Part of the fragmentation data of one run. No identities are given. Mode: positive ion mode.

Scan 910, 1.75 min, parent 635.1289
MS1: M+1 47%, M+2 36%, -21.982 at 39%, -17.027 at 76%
dominant (over 50%) at m/z 635.130	516.237	401.005	111.026.

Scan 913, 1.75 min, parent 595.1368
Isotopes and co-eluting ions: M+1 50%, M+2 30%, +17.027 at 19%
dominant (over 50%) at m/z 318.702	299.062	293.218	290.043	212.215	193.957	111.993	83.910	59.061.

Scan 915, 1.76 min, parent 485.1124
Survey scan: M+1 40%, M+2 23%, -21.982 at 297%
dominant (over 50%) at m/z 485.113.
minor (up to 10%) at m/z 356.347	140.129	132.049	82.075	78.974	60.980.

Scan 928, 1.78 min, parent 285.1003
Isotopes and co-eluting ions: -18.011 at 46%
dominant (over 50%) at m/z 227.040	225.062	225.043.
intermediate (10 to 50%) at m/z 227.021.
minor (up to 10%) at m/z 268.979	261.029	247.012	229.002	226.045	144.102.

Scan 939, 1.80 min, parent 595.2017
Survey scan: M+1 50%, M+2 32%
dominant (over 50%) at m/z 59.061.

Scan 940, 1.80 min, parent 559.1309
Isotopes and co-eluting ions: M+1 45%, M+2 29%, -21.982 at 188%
dominant (over 50%) at m/z 559.131.
minor (up to 10%) at m/z 360.067	359.067	358.068	355.072	302.061	301.060	288.008	225.063	91.058.

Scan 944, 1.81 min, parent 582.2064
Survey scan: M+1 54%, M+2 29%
dominant (over 50%) at m/z 203.089	177.912	171.042	153.195	62.983.

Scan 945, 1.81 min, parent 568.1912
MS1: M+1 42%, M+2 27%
dominant (over 50%) at m/z 355.070	287.060	134.897	95.857.

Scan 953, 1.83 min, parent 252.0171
dominant (over 50%) at m/z 247.012	229.001	168.056	167.056.
intermediate (10 to 50%) at m/z 230.999	229.021	210.104	192.856	89.073.

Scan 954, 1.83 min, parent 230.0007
dominant (over 50%) at m/z 230.002	211.980.
intermediate (10 to 50%) at m/z 84.082.

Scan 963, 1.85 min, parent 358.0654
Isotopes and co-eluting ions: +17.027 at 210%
dominant (over 50%) at m/z 300.062	91.058.
intermediate (10 to 50%) at m/z 358.068	299.061	288.007	287.007	191.107	93.055	92.057	73.048.

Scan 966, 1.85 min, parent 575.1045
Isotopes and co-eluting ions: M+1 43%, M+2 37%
dominant (over 50%) at m/z 483.763	467.890	463.094	316.234	234.014	181.012	116.047	71.954.

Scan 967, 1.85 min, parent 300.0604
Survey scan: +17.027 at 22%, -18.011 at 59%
dominant (over 50%) at m/z 300.062.
intermediate (10 to 50%) at m/z 286.028.
minor (up to 10%) at m/z 285.027	284.027	282.053	269.996	190.229	119.896	91.058	51.954.

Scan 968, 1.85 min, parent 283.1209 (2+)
dominant (over 50%) at m/z 225.043	223.064.
intermediate (10 to 50%) at m/z 301.060	227.022.
minor (up to 10%) at m/z 285.030	285.008	207.033	91.058.

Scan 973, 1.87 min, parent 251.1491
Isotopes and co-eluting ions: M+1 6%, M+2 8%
dominant (over 50%) at m/z 167.055.
intermediate (10 to 50%) at m/z 209.102	149.045.
minor (up to 10%) at m/z 248.012	230.002	228.021	191.092	169.035	135.080	119.917.

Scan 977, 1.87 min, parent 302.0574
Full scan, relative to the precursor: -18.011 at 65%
dominant (over 50%) at m/z 302.060.
intermediate (10 to 50%) at m/z 226.044	224.064	137.877.

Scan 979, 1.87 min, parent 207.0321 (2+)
dominant (over 50%) at m/z 225.043.
intermediate (10 to 50%) at m/z 227.022.
minor (up to 10%) at m/z 124.622	90.920	78.800	63.421	50.399.

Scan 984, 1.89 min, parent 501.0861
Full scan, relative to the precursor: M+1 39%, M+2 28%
dominant (over 50%) at m/z 474.457	387.834	112.141	50.030.

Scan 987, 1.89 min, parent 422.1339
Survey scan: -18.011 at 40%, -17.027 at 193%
dominant (over 50%) at m/z 371.065	296.209	248.756	224.053	171.928	107.053	91.058	79.060.

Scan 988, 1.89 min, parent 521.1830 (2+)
dominant (over 50%) at m/z 301.060	299.062	59.061.
intermediate (10 to 50%) at m/z 346.973	300.062	223.063	169.053	167.056	91.058	73.047.

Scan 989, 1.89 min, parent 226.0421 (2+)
dominant (over 50%) at m/z 228.041	226.043.
intermediate (10 to 50%) at m/z 143.036.
minor (up to 10%) at m/z 230.020	230.001	180.077	161.047	142.036	138.030	120.020.

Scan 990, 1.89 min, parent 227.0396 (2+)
dominant (over 50%) at m/z 167.055.
intermediate (10 to 50%) at m/z 229.001	227.041.
minor (up to 10%) at m/z 247.012	229.036	209.102	169.035	162.043	149.045	121.017.

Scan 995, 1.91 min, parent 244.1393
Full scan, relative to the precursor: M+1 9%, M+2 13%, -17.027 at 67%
dominant (over 50%) at m/z 179.076	161.066	142.035	137.029	119.019.
intermediate (10 to 50%) at m/z 228.040	226.063	160.046.
minor (up to 10%) at m/z 184.082	101.009.

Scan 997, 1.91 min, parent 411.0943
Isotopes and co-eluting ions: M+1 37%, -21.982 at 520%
dominant (over 50%) at m/z 388.743	383.156	381.750	161.194.

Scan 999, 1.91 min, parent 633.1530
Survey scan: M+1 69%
dominant (over 50%) at m/z 412.717	280.994	180.217	90.866	65.037.

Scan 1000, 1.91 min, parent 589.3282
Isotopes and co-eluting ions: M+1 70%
dominant (over 50%) at m/z 207.208	128.412	122.021	118.185	117.642	101.753	91.119	70.466	67.294	54.615.

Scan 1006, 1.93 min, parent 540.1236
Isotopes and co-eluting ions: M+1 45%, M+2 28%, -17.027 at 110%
dominant (over 50%) at m/z 418.992	91.058.
intermediate (10 to 50%) at m/z 358.069	357.068	356.071	301.060	287.010	225.043	223.063	167.056.

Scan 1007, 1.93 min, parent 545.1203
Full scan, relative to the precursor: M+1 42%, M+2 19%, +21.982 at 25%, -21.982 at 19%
dominant (over 50%) at m/z 487.078	485.101	469.068	299.064.
intermediate (10 to 50%) at m/z 274.750	110.069	102.008	57.019.

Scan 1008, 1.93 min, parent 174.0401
dominant (over 50%) at m/z 169.035.
intermediate (10 to 50%) at m/z 164.993	108.111	95.127	71.074	64.093.

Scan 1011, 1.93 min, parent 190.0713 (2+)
dominant (over 50%) at m/z 167.055.
intermediate (10 to 50%) at m/z 169.035	149.045.
minor (up to 10%) at m/z 151.024.

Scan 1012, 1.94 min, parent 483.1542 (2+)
dominant (over 50%) at m/z 302.060	301.060	300.063	225.062	224.065	223.064.
intermediate (10 to 50%) at m/z 228.039	226.063	225.042	91.058.

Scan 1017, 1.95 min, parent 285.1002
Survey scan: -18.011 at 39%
dominant (over 50%) at m/z 227.041	225.043.
intermediate (10 to 50%) at m/z 227.021	225.062.
minor (up to 10%) at m/z 268.977	247.012	229.020	229.001	226.043	224.065.

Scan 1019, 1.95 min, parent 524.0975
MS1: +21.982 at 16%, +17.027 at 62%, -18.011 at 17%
dominant (over 50%) at m/z 91.058.
intermediate (10 to 50%) at m/z 514.858	419.997	385.157	360.026	276.747	92.057	59.061.

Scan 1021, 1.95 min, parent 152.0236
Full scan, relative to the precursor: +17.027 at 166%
dominant (over 50%) at m/z 137.752	97.057	78.983	67.316	62.462	56.817	56.032	52.502.

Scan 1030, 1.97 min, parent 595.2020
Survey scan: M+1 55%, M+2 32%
dominant (over 50%) at m/z 59.061.
minor (up to 10%) at m/z 505.761	401.166	163.894	143.914	104.016	65.918.

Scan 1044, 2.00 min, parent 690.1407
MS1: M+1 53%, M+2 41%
dominant (over 50%) at m/z 534.970	167.055	91.058.
intermediate (10 to 50%) at m/z 583.393	552.982	306.958	251.816	74.037.

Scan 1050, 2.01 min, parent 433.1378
dominant (over 50%) at m/z 91.058.
intermediate (10 to 50%) at m/z 359.027	346.974	344.976	342.994	73.048.
minor (up to 10%) at m/z 182.170	130.062	70.945.

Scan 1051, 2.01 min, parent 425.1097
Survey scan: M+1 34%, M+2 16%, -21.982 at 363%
dominant (over 50%) at m/z 425.112	405.327	245.994.
intermediate (10 to 50%) at m/z 63.044.

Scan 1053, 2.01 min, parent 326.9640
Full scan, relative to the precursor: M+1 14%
dominant (over 50%) at m/z 225.043.
intermediate (10 to 50%) at m/z 153.980	95.677	92.229	74.208	56.650.

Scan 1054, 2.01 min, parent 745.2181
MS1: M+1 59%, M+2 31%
dominant (over 50%) at m/z 59.061.
intermediate (10 to 50%) at m/z 664.586	597.005	389.428	194.789	175.227	99.933	53.055.

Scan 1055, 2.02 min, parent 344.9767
dominant (over 50%) at m/z 344.976	303.056	268.978	261.031.
intermediate (10 to 50%) at m/z 284.295	248.065	81.958	51.012.

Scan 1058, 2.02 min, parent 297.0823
dominant (over 50%) at m/z 283.030.
intermediate (10 to 50%) at m/z 281.051	266.999	225.043	91.058	73.048.
minor (up to 10%) at m/z 271.283	265.019.

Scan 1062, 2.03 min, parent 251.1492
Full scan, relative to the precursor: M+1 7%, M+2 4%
dominant (over 50%) at m/z 167.056.
intermediate (10 to 50%) at m/z 209.102	149.045.
minor (up to 10%) at m/z 248.014	190.821	169.035	135.081	111.954	70.034.

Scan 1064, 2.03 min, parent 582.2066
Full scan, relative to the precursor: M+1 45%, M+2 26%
dominant (over 50%) at m/z 293.706	260.933	205.195	93.102.

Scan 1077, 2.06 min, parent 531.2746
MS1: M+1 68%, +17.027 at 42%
dominant (over 50%) at m/z 119.086.
intermediate (10 to 50%) at m/z 466.112	191.900	109.876	62.029	56.980.

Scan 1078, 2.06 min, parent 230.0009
dominant (over 50%) at m/z 225.505	155.532	136.816	112.036	107.081	84.547	77.278.

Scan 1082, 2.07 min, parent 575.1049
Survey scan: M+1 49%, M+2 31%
dominant (over 50%) at m/z 310.375	207.275	190.848	133.275	106.716	103.500	88.618	50.730.

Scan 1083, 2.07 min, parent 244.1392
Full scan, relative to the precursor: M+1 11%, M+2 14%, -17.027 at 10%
dominant (over 50%) at m/z 179.076	161.066	142.035	137.029	119.019.
intermediate (10 to 50%) at m/z 228.042	160.045	101.009.
minor (up to 10%) at m/z 226.062	184.082.

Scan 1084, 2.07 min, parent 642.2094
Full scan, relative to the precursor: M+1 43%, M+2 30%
dominant (over 50%) at m/z 330.253	195.161	100.218	96.418	94.025	77.349	71.160	64.867	57.426.

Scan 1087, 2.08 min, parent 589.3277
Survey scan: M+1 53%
dominant (over 50%) at m/z 454.832	380.243	316.064	238.820	219.158	144.101	95.102	59.061.
intermediate (10 to 50%) at m/z 72.892.

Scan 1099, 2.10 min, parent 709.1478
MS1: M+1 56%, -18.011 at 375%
dominant (over 50%) at m/z 316.712	144.209	98.281	86.576	79.134	72.665	62.414	55.687	54.974	54.795.

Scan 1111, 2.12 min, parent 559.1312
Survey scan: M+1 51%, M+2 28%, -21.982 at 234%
dominant (over 50%) at m/z 559.131.
intermediate (10 to 50%) at m/z 91.058.
minor (up to 10%) at m/z 405.943	360.071	359.068	358.067	301.060	287.008	225.062	73.048.

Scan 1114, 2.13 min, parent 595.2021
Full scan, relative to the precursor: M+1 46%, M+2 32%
dominant (over 50%) at m/z 59.061.
minor (up to 10%) at m/z 355.068	256.212	91.058.

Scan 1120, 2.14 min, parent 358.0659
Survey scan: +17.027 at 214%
dominant (over 50%) at m/z 300.064	191.106	91.058.
intermediate (10 to 50%) at m/z 358.067	288.009	287.007	286.009	93.055	92.057	73.048.

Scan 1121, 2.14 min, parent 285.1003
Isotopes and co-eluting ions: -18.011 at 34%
dominant (over 50%) at m/z 227.041	225.043.
intermediate (10 to 50%) at m/z 268.979	227.021	225.062.
minor (up to 10%) at m/z 247.012	229.021	226.987	226.043	225.083.

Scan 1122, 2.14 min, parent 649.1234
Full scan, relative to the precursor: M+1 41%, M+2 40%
dominant (over 50%) at m/z 608.700	538.215	447.372	225.141	175.007	158.070	101.863	83.978	80.029.

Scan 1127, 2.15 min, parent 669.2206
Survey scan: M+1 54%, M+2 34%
dominant (over 50%) at m/z 59.061.
minor (up to 10%) at m/z 446.319	438.848	358.000	311.134	228.099	104.072.

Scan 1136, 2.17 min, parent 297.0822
dominant (over 50%) at m/z 283.030.
intermediate (10 to 50%) at m/z 281.050	266.999	225.042	91.058.
minor (up to 10%) at m/z 265.021	256.263	251.004	165.046	73.048.

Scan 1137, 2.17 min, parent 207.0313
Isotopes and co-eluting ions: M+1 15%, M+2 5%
dominant (over 50%) at m/z 103.126	95.552	90.758	67.293	60.037	54.222	51.983.

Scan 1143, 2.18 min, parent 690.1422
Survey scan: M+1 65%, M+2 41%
dominant (over 50%) at m/z 532.282	216.049	107.134	91.058.

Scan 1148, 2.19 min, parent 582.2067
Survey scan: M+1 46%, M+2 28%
dominant (over 50%) at m/z 542.123	223.065	91.058	62.983.
intermediate (10 to 50%) at m/z 329.109	314.057	180.056	91.978	72.917	53.950.

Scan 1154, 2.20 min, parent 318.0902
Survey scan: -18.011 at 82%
dominant (over 50%) at m/z 302.060	228.042	227.040	226.062.
intermediate (10 to 50%) at m/z 254.980	149.114	133.893	108.102.

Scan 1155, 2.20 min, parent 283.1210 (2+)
dominant (over 50%) at m/z 225.043	223.064.
intermediate (10 to 50%) at m/z 227.022.
minor (up to 10%) at m/z 301.059	285.009	207.033.

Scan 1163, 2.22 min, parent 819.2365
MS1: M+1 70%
dominant (over 50%) at m/z 372.243	308.803	175.991	70.977	62.981.

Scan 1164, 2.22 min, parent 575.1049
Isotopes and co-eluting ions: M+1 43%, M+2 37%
dominant (over 50%) at m/z 164.949	138.859	74.161	72.360	68.487	64.949	56.569.

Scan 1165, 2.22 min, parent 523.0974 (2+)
dominant (over 50%) at m/z 91.058.
intermediate (10 to 50%) at m/z 418.993	359.028	301.059	299.062	167.056	73.048.
minor (up to 10%) at m/z 344.978	225.043	169.053.

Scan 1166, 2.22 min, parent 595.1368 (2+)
dominant (over 50%) at m/z 59.061.
intermediate (10 to 50%) at m/z 91.058.
minor (up to 10%) at m/z 469.496	433.701	339.798	299.061	239.095	181.297	167.055	73.048.

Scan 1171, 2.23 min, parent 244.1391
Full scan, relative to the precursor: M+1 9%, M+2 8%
dominant (over 50%) at m/z 179.076	161.066	142.035	137.030	119.019.
intermediate (10 to 50%) at m/z 160.046.
minor (up to 10%) at m/z 228.040	184.083	161.043	101.009.

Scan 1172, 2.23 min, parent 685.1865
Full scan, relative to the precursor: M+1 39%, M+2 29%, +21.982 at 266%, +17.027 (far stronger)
dominant (over 50%) at m/z 359.028	91.058.
intermediate (10 to 50%) at m/z 641.121	210.031	152.019	71.009	57.891.

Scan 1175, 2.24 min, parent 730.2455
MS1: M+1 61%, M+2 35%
dominant (over 50%) at m/z 671.284	336.945	259.468	177.790	148.436	134.642	126.694	99.318	92.156.

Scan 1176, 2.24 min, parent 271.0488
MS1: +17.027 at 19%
dominant (over 50%) at m/z 229.000	89.923	79.010.
intermediate (10 to 50%) at m/z 50.040.

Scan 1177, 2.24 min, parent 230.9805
dominant (over 50%) at m/z 227.267	184.498	95.363	79.971	76.622	54.304.

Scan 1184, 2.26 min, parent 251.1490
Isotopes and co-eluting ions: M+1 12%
dominant (over 50%) at m/z 167.055.
intermediate (10 to 50%) at m/z 209.103	149.045	135.080.
minor (up to 10%) at m/z 237.052	234.161	230.002	174.898	155.988.

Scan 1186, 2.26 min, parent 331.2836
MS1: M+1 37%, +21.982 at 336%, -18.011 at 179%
dominant (over 50%) at m/z 283.189	278.136	110.081	51.983.

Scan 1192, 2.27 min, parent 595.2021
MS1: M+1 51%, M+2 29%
dominant (over 50%) at m/z 59.061.
intermediate (10 to 50%) at m/z 167.056	91.058.
minor (up to 10%) at m/z 407.700	402.671	288.956	73.048.

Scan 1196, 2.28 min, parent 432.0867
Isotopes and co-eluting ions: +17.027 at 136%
dominant (over 50%) at m/z 362.027	91.058.
intermediate (10 to 50%) at m/z 345.976	250.758	233.147	169.053	168.056	167.056	73.048	73.037.

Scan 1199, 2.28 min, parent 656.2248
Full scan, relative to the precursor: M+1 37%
dominant (over 50%) at m/z 652.881	425.458	91.058	58.003.

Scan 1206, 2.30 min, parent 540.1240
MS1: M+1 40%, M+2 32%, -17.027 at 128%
dominant (over 50%) at m/z 418.996	91.058.
intermediate (10 to 50%) at m/z 359.027	358.064	357.067	302.059	225.044	223.064	167.056	73.048.

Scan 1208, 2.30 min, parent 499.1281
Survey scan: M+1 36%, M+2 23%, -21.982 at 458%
dominant (over 50%) at m/z 499.130.
intermediate (10 to 50%) at m/z 402.150	251.798	169.055	135.972	130.018.

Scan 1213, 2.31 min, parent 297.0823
dominant (over 50%) at m/z 283.030.
intermediate (10 to 50%) at m/z 281.051	266.999	237.079	225.042	91.058.
minor (up to 10%) at m/z 265.021	256.263	251.006	73.048.

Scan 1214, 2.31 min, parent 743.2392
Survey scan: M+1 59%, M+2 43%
dominant (over 50%) at m/z 59.061.
minor (up to 10%) at m/z 630.698	516.768	362.168	149.145	135.132.

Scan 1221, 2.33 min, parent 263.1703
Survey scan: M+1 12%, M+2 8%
dominant (over 50%) at m/z 179.076	161.066	137.029	119.019.
intermediate (10 to 50%) at m/z 161.041.
minor (up to 10%) at m/z 203.114	101.009	99.983.

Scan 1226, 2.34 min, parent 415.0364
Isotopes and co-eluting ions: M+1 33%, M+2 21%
dominant (over 50%) at m/z 344.976	91.058.
intermediate (10 to 50%) at m/z 415.037	355.070	285.009	73.048.
minor (up to 10%) at m/z 373.080	326.965	303.020	119.086.

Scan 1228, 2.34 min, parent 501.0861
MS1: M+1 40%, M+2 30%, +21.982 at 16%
dominant (over 50%) at m/z 484.222	438.347	435.248	320.778	79.926	75.088	56.924.

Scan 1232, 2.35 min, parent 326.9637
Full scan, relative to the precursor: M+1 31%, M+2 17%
dominant (over 50%) at m/z 138.176	136.873	127.130	111.587	102.377	85.474	83.327	69.674	66.873	61.211.

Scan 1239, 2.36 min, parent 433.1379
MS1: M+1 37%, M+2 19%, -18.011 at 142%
dominant (over 50%) at m/z 91.058.
intermediate (10 to 50%) at m/z 363.024	359.026	344.976	73.048.
minor (up to 10%) at m/z 418.996	378.128	288.222	135.129.

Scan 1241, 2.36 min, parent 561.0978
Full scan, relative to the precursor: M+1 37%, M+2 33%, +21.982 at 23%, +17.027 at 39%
dominant (over 50%) at m/z 447.047.
intermediate (10 to 50%) at m/z 293.754	293.089	231.035	105.123.

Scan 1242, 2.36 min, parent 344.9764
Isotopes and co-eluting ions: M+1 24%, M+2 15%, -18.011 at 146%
dominant (over 50%) at m/z 344.977	261.031.
intermediate (10 to 50%) at m/z 276.006	248.607	213.444	91.605	71.723	59.797	58.119	51.888.

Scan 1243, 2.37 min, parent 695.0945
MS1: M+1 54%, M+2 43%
dominant (over 50%) at m/z 554.995	265.108	114.497	110.054	80.734	62.346	57.482	55.721	53.384	51.392.

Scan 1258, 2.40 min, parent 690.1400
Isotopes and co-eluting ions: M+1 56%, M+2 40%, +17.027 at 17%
dominant (over 50%) at m/z 534.969	167.056	91.058.
intermediate (10 to 50%) at m/z 552.980	236.113	171.146	108.067.

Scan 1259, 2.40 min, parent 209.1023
dominant (over 50%) at m/z 167.056.
intermediate (10 to 50%) at m/z 149.023	135.080.
minor (up to 10%) at m/z 209.102	180.778	169.035	149.044	107.050	51.077.

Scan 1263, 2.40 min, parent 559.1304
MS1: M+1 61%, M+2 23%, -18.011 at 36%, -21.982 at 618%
dominant (over 50%) at m/z 559.131	528.146.
intermediate (10 to 50%) at m/z 432.306	243.783	239.893	170.801	81.910	79.043	75.002	58.048.

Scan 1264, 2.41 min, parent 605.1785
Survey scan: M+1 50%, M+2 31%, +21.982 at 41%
dominant (over 50%) at m/z 346.857	174.891	134.342	128.972	106.329	92.161	70.393	68.762	62.853	51.198.

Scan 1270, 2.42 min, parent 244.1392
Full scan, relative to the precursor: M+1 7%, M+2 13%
dominant (over 50%) at m/z 179.076	161.066	142.035	137.030	119.019.
intermediate (10 to 50%) at m/z 160.046.
minor (up to 10%) at m/z 228.041	184.083	142.066	101.009.

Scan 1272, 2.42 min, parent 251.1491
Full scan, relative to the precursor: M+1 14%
dominant (over 50%) at m/z 167.056.
intermediate (10 to 50%) at m/z 209.103.
minor (up to 10%) at m/z 232.179	199.940	149.045	149.024	135.080	63.897	54.084.

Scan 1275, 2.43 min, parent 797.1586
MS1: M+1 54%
dominant (over 50%) at m/z 657.054	378.406	243.239	240.229	234.147.

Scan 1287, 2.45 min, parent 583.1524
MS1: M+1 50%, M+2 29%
dominant (over 50%) at m/z 91.058.
intermediate (10 to 50%) at m/z 494.673	424.650	397.790	396.155	370.687	203.948.

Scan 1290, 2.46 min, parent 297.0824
dominant (over 50%) at m/z 283.030.
intermediate (10 to 50%) at m/z 281.050	266.999	256.263	91.058.
minor (up to 10%) at m/z 277.746	249.905	237.082	225.043	73.047.

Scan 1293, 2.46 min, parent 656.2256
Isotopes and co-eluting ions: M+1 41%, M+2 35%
dominant (over 50%) at m/z 383.978	230.021	101.107	76.942	67.006	53.952.

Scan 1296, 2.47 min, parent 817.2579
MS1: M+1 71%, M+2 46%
dominant (over 50%) at m/z 59.061.
intermediate (10 to 50%) at m/z 640.780	461.028	432.420.

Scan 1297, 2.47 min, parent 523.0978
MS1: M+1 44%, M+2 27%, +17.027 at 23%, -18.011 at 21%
dominant (over 50%) at m/z 91.058.
intermediate (10 to 50%) at m/z 359.030	167.056	73.048.
minor (up to 10%) at m/z 510.868	345.751	329.951	180.196	139.014.

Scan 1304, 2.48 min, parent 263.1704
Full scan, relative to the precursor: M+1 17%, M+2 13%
dominant (over 50%) at m/z 179.076	161.066	137.030	119.019.
minor (up to 10%) at m/z 234.948	179.051	168.115	161.041	104.993	101.009.

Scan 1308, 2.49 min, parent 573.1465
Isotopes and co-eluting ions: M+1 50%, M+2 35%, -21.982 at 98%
dominant (over 50%) at m/z 573.147.
intermediate (10 to 50%) at m/z 341.233	223.761	140.046	91.058.

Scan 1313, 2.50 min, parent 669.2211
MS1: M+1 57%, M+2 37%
dominant (over 50%) at m/z 59.061.
minor (up to 10%) at m/z 588.118	398.413	375.008	313.870	179.898	173.916	54.027.

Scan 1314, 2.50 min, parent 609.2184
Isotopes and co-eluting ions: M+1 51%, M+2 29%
dominant (over 50%) at m/z 59.061.
minor (up to 10%) at m/z 459.424	303.065	292.885	274.192	188.078.

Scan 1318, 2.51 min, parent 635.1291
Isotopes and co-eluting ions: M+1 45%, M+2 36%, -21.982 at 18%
dominant (over 50%) at m/z 635.131.
intermediate (10 to 50%) at m/z 441.127	416.689	201.814	146.019	59.060	57.909.

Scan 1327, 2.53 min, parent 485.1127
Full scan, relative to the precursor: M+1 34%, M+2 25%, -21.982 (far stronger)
dominant (over 50%) at m/z 485.113	447.244	125.210	115.185	109.659	102.705	83.608	76.952.

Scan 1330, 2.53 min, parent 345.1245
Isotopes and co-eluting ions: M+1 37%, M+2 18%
dominant (over 50%) at m/z 261.031.
intermediate (10 to 50%) at m/z 284.719	215.751	168.743	117.186	85.347	62.398	54.568	54.120.

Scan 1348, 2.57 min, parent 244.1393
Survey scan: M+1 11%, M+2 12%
dominant (over 50%) at m/z 179.076	161.066	142.035	137.030	119.019.
intermediate (10 to 50%) at m/z 160.045.
minor (up to 10%) at m/z 199.857	184.082	161.044	101.009.

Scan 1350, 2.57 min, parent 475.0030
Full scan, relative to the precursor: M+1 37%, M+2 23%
dominant (over 50%) at m/z 91.058.
intermediate (10 to 50%) at m/z 415.035	128.952	103.094	93.969	86.952	62.946.

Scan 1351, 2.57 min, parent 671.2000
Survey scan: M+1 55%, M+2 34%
dominant (over 50%) at m/z 59.061.
intermediate (10 to 50%) at m/z 354.153	292.677	258.898	148.959	91.058.

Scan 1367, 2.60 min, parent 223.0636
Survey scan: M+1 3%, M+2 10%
dominant (over 50%) at m/z 223.063.
intermediate (10 to 50%) at m/z 91.058.
minor (up to 10%) at m/z 207.033	191.993	103.966	68.035	59.060	52.940.

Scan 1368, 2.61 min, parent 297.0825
dominant (over 50%) at m/z 283.031.
intermediate (10 to 50%) at m/z 281.051	266.999	256.263	91.058.
minor (up to 10%) at m/z 240.292	236.131	225.044	139.903	73.048.

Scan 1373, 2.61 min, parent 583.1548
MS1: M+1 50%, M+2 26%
dominant (over 50%) at m/z 91.058.
intermediate (10 to 50%) at m/z 499.605	460.950	337.243	132.932	125.006	73.047	67.914	65.059	54.022.

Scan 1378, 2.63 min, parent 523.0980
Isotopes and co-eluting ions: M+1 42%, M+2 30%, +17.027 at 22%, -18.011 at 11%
dominant (over 50%) at m/z 91.058.
intermediate (10 to 50%) at m/z 433.790	403.301	359.027	287.882	265.740	187.007	73.047	64.056.

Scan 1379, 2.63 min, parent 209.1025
dominant (over 50%) at m/z 167.055	149.023	135.081.
minor (up to 10%) at m/z 209.101	169.035	149.045	145.989	144.970	107.050	82.942.

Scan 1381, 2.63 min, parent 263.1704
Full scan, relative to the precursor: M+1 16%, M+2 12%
dominant (over 50%) at m/z 179.076	161.066	137.029	119.019.
intermediate (10 to 50%) at m/z 161.041.
minor (up to 10%) at m/z 180.113	179.052	155.047	135.116	104.993.

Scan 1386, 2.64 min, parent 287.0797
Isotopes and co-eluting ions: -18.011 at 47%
dominant (over 50%) at m/z 263.030	227.022	154.910	143.055	111.990	87.115	84.916	62.002.

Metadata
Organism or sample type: Homo sapiens
Instrument: Thermo Scientific Q Exactive Orbitrap
Sample: time: run-in start (before transplantation); material: cerebrospinal fluid; clinical group: secondary progressive multiple sclerosis; treatment: intracerebroventricular transplantation of allogeneic neural stem cells; method: lipidomics positive mode; time group: START
Title: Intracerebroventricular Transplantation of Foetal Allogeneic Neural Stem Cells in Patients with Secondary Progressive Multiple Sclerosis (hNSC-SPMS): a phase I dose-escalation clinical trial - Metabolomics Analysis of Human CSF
